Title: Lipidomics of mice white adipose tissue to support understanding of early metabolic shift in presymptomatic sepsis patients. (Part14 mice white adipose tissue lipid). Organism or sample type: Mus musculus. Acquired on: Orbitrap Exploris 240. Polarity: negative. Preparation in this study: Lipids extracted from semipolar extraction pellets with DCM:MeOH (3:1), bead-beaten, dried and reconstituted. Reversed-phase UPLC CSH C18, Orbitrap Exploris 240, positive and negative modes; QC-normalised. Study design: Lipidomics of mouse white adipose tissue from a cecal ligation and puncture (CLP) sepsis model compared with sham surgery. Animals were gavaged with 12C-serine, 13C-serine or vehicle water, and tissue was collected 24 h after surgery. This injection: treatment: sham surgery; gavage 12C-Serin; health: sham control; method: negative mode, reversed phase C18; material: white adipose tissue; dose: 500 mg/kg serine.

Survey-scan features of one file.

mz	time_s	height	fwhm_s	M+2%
619.786	321	7.6e4	30	-
833.034	321	2.1e5	5	-
903.115	321	1.1e5	7	-
339.916	321	1.0e5	15	-
946.020	321	1.0e5	5	104
928.014	321	1.0e5	5	100
922.033	321	8.7e4	7	-
227.492	321	8.3e4	7	-
209.834	324	2.2e5	76	-
232.764	325	1.2e5	59	-
924.057	325	7.7e4	8	95
956.151	327	1.6e5	5	76
785.179	327	1.3e5	6	68
1439.302	327	1.2e5	4	79
810.036	327	9.6e4	21	-
830.104	327	9.2e4	5	-
893.155	328	5.8e5	6	73
842.127	328	3.3e5	5	46
1030.047	328	3.2e5	6	45
1028.049	328	2.8e5	6	-
1018.020	328	2.3e5	5	101
803.105	328	1.8e5	6	60
845.076	328	1.4e5	6	108
835.047	328	1.3e5	5	85
846.153	328	1.3e5	5	77
929.131	328	1.1e5	5	110
1038.079	328	1.1e5	6	70
872.053	328	8.7e4	5	101
1438.299	328	8.0e4	4	-
1007.148	328	2.2e5	5	100
820.073	328	1.6e5	7	-
884.053	330	1.5e5	28	-
882.053	330	1.2e5	5	-
207.976	333	8.8e4	77	-
257.819	334	1.7e5	77	-
866.008	335	1.1e5	5	-
857.132	336	4.0e5	5	-
779.115	336	3.6e5	5	92
806.135	336	2.9e5	5	66
892.083	336	2.2e5	7	101
